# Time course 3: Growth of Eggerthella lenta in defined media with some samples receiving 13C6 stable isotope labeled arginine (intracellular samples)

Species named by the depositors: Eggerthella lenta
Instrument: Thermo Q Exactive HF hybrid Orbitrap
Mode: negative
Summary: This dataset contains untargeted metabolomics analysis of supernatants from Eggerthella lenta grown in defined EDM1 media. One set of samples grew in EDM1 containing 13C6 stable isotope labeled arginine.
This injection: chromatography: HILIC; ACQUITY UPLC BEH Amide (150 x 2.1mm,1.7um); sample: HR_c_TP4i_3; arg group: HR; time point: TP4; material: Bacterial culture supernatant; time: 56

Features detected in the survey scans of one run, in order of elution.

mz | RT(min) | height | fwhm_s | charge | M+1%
231.8689 | 3.99 | 1.3e4 | 47 | - | -
115.0209 | 4.01 | 3.8e4 | 25 | - | -
325.1846 | 4.01 | 2.9e4 | 19 | - | -
157.0119 | 4.01 | 2.6e4 | 23 | - | -
326.9036 | 4.01 | 1.3e4 | 13 | - | -
89.0089 | 4.02 | 1.5e4 | 28 | - | -
213.8895 | 4.02 | 1.3e4 | 33 | - | -
292.8965 | 4.03 | 5.1e4 | 12 | - | -
311.1691 | 4.03 | 2.4e4 | 14 | - | -
114.0245 | 4.03 | 1.5e4 | 20 | - | -
102.9569 | 4.03 | 1.4e4 | 26 | - | -
136.8946 | 4.03 | 1.3e4 | 21 | - | -
357.8808 | 4.03 | 1.3e4 | 49 | - | -
171.9471 | 4.05 | 7.6e4 | 22 | - | -
317.8306 | 4.05 | 4.3e4 | 50 | - | -
61.9970 | 4.05 | 3.5e4 | 22 | - | -
261.8928 | 4.05 | 3.0e4 | 54 | - | -
160.0439 | 4.05 | 2.7e4 | 38 | - | -
299.8665 | 4.05 | 2.4e4 | 29 | - | -
187.8571 | 4.05 | 1.7e4 | 8 | - | -
187.9081 | 4.05 | 1.5e4 | 13 | - | -
240.8556 | 4.05 | 1.5e4 | 12 | - | -
212.0635 | 4.05 | 1.4e4 | 12 | - | -
146.9714 | 4.05 | 1.4e4 | 14 | - | -
118.0511 | 4.06 | 1.2e5 | 57 | - | -
447.1349 | 4.06 | 2.4e4 | 14 | - | -
91.0079 | 4.06 | 1.7e4 | 9 | - | -
339.2004 | 4.06 | 1.4e4 | 30 | - | -
299.9194 | 4.07 | 9.1e4 | 43 | 1 | 14
265.8775 | 4.07 | 6.3e4 | 15 | - | -
197.9633 | 4.07 | 5.4e4 | 14 | - | -
267.8746 | 4.07 | 2.3e4 | 11 | - | -
158.8468 | 4.07 | 2.3e4 | 45 | - | -
175.9814 | 4.07 | 1.7e4 | 13 | - | -
225.9642 | 4.07 | 1.6e4 | 8 | - | -
333.8390 | 4.07 | 1.5e4 | 13 | - | -
112.9811 | 4.08 | 1.8e4 | 11 | - | -
78.9189 | 4.09 | 1.5e5 | 2 | - | -
291.2003 | 4.11 | 1.6e4 | 20 | - | -
212.1324 | 4.12 | 2.1e4 | 28 | - | -
165.0193 | 4.12 | 1.8e4 | 25 | - | -
239.7606 | 4.13 | 4.9e4 | 11 | - | -
145.0507 | 4.13 | 2.7e4 | 47 | - | -
385.7865 | 4.13 | 2.1e4 | 12 | - | -
269.8468 | 4.13 | 1.7e4 | 14 | - | -
265.8514 | 4.15 | 6.3e4 | 33 | - | -
100.9610 | 4.15 | 2.6e4 | 14 | - | -
277.1845 | 4.15 | 2.4e4 | 17 | - | -
257.7339 | 4.15 | 2.3e4 | 11 | - | -
305.6794 | 4.15 | 1.9e4 | 8 | - | -
259.7317 | 4.15 | 1.8e4 | 10 | - | -
80.9302 | 4.15 | 1.7e4 | 3 | - | -
326.7912 | 4.15 | 1.5e4 | 11 | - | -
78.9317 | 4.15 | 1.3e4 | 3 | - | -
299.7719 | 4.16 | 1.2e5 | 11 | - | -
243.7554 | 4.16 | 5.7e4 | 11 | - | -
301.7695 | 4.17 | 1.9e5 | 11 | 1 | 8
208.7866 | 4.17 | 1.4e5 | 13 | - | -
241.7582 | 4.17 | 8.1e4 | 11 | - | -
163.8968 | 4.17 | 6.5e4 | 12 | - | -
359.7834 | 4.17 | 2.5e4 | 12 | - | -
246.7459 | 4.17 | 2.2e4 | 7 | - | -
343.8167 | 4.17 | 2.1e4 | 10 | - | -
305.8424 | 4.17 | 1.8e4 | 9 | - | -
112.9905 | 4.17 | 1.6e4 | 5 | - | -
264.8235 | 4.17 | 1.6e4 | 11 | - | -
299.6852 | 4.17 | 1.6e4 | 7 | - | -
168.8417 | 4.17 | 1.3e4 | 9 | - | -
189.8107 | 4.17 | 1.3e4 | 36 | - | -
283.7102 | 4.19 | 7.4e4 | 10 | - | -
165.8945 | 4.19 | 6.3e4 | 11 | - | -
216.8182 | 4.19 | 5.4e4 | 11 | - | -
267.8491 | 4.19 | 5.0e4 | 28 | - | -
262.8272 | 4.19 | 4.4e4 | 12 | - | -
124.9244 | 4.19 | 4.2e4 | 9 | - | -
303.6815 | 4.19 | 3.9e4 | 8 | - | -
261.8161 | 4.19 | 3.5e4 | 10 | - | -
265.7929 | 4.19 | 2.8e4 | 10 | - | -
383.7884 | 4.19 | 2.4e4 | 13 | - | -
389.7650 | 4.19 | 2.3e4 | 7 | - | -
209.8450 | 4.19 | 2.1e4 | 10 | - | -
307.8402 | 4.19 | 2.0e4 | 13 | - | -
284.8058 | 4.19 | 1.9e4 | 11 | - | -
164.0929 | 4.19 | 1.8e4 | 6 | - | -
403.7330 | 4.19 | 1.7e4 | 5 | - | -
184.8230 | 4.19 | 1.6e4 | 7 | - | -
164.0354 | 4.19 | 1.5e4 | 56 | - | -
313.7957 | 4.19 | 1.4e4 | 10 | - | -
202.7964 | 4.19 | 1.3e4 | 11 | - | -
224.8493 | 4.20 | 6.8e4 | 10 | - | -
305.7649 | 4.20 | 3.0e4 | 9 | - | -
301.6834 | 4.20 | 2.8e4 | 10 | - | -
150.0787 | 4.20 | 2.1e4 | 5 | - | -
218.8155 | 4.20 | 1.6e4 | 11 | - | -
319.8288 | 4.20 | 1.6e4 | 22 | - | -
363.7782 | 4.20 | 1.6e4 | 10 | - | -
271.8449 | 4.20 | 1.5e4 | 9 | - | -
282.8082 | 4.20 | 1.4e4 | 11 | - | -
233.7440 | 4.20 | 1.4e4 | 12 | - | -
287.7055 | 4.21 | 1.7e5 | 7 | - | -
